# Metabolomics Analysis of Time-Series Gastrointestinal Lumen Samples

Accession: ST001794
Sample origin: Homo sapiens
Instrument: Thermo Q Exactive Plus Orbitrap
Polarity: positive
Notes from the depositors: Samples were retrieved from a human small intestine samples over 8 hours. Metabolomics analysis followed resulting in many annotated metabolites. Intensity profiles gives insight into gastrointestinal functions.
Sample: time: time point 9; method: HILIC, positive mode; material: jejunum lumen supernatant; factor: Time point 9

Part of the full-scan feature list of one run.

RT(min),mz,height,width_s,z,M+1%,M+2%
6.73,214.030,4.5e5,3,-,-,-
6.74,230.187,6.0e5,2,1,12,-
6.75,254.162,8.0e5,2,1,13,-
6.75,171.113,2.6e5,2,-,-,-
6.75,139.123,1.5e6,2,-,-,-
6.75,102.128,1.0e6,2,-,-,-
6.76,214.086,2.3e6,3,-,-,-
6.77,496.328,3.4e5,2,1,35,-
6.77,88.112,6.2e5,7,-,-,-
6.78,118.065,2.3e6,1,-,-,-
6.78,265.156,1.7e6,3,1,15,-
6.78,329.151,6.2e5,3,1,21,-
6.78,214.150,4.2e5,5,-,-,-
6.78,72.081,4.4e5,7,-,-,-
6.78,304.167,2.3e5,3,-,-,-
6.79,214.147,6.2e5,10,-,-,-
6.79,450.177,4.7e5,2,1,31,-
6.79,289.224,1.9e5,3,-,-,-
6.79,102.128,9.8e5,1,-,-,-
6.79,259.148,7.4e5,27,-,-,-
6.79,275.209,2.1e5,3,-,-,-
6.79,146.166,1.9e5,7,-,-,-
6.80,253.153,3.0e5,3,-,-,-
6.82,214.144,2.6e5,2,-,-,-
6.83,60.045,4.9e5,5,-,-,-
6.83,92.037,1.9e5,4,-,-,-
6.83,118.065,2.4e6,3,-,-,-
6.83,368.162,2.6e5,3,1,32,-
6.83,174.113,2.4e5,4,-,-,-
6.83,370.081,2.2e5,3,-,-,-
6.83,96.081,2.2e5,18,-,-,-
6.83,498.330,2.0e5,3,1,28,-
6.84,414.177,7.8e5,2,-,-,-
6.84,216.124,7.4e5,3,2,32,-
6.84,511.376,3.5e5,2,-,-,-
6.84,80.948,2.5e5,2,-,-,-
6.85,162.055,1.6e6,3,1,10,-
6.85,354.119,1.4e6,3,1,20,-
6.85,399.177,1.2e6,2,1,18,-
6.85,513.301,6.6e5,2,1,35,-
6.85,369.119,4.5e5,3,-,-,-
6.85,177.055,4.2e5,3,-,-,-
6.85,352.104,3.3e5,3,1,27,-
6.85,413.157,3.1e5,2,1,29,-
6.85,257.114,1.9e5,2,-,-,-
6.85,383.400,1.9e5,2,-,-,-
6.85,122.081,1.9e5,3,-,-,-
6.86,75.100,9.6e5,7,-,-,-
6.86,336.193,3.8e5,2,-,-,-
6.86,214.030,3.7e5,3,-,-,-
6.86,362.208,2.5e5,5,-,-,-
6.87,295.166,1.8e6,3,1,14,-
6.88,711.072,3.6e5,5,-,-,-
6.88,256.082,2.5e5,3,-,-,-
6.88,92.037,1.9e5,2,-,-,-
6.89,713.069,4.0e5,5,1,18,80
6.89,214.144,2.8e5,3,-,-,-
6.89,214.151,3.3e5,3,-,-,-
6.91,139.123,1.8e6,9,-,-,-
6.91,401.277,2.7e5,3,1,22,-
6.92,214.147,5.7e5,4,-,-,-
6.92,313.156,2.6e5,3,-,-,-
6.92,102.128,1.1e6,8,-,-,-
6.92,300.156,6.1e5,2,-,-,-
6.92,393.214,5.2e5,2,-,-,-
6.92,366.204,3.2e5,2,-,-,-
6.92,332.219,1.9e5,3,-,-,-
6.92,663.293,1.9e5,1,-,-,-
6.93,450.177,1.7e6,2,1,23,-
6.93,354.119,1.1e6,3,1,17,-
6.93,158.118,7.6e5,3,1,10,-
6.93,400.092,5.0e5,2,-,-,-
6.93,345.214,4.0e5,3,-,-,-
6.93,84.911,2.6e5,4,-,-,-
6.93,158.068,2.2e5,3,-,-,-
6.93,80.948,2.1e5,3,-,-,-
6.93,413.157,1.9e5,2,1,30,-
6.94,399.177,1.2e6,2,1,22,-
6.94,414.177,6.3e5,2,-,-,-
6.94,511.376,2.8e5,3,1,27,-
6.94,383.401,2.0e5,2,-,-,-
6.94,495.381,1.9e5,2,-,-,-
6.95,416.252,1.9e5,2,-,-,-
6.95,222.113,2.4e5,5,-,-,-
6.96,139.123,2.1e6,6,-,-,-
6.96,72.081,5.0e5,4,-,-,-
6.96,249.062,3.0e5,3,-,-,-
6.96,431.385,2.4e5,6,1,32,-
6.96,160.097,2.1e5,3,-,-,-
6.97,102.128,1.2e6,4,-,-,-
6.97,227.080,1.1e6,2,1,12,-
6.97,83.061,6.7e5,8,-,-,-
6.97,409.188,6.7e5,2,1,28,-
6.97,243.054,3.4e5,2,-,-,-
6.97,146.060,3.1e5,3,-,-,-
6.97,159.092,2.1e5,3,-,-,-
6.98,417.238,6.2e5,2,1,27,-
6.98,279.107,1.9e5,2,-,-,-
6.98,196.122,9.7e5,2,-,-,-
6.98,194.109,9.5e5,3,-,-,-
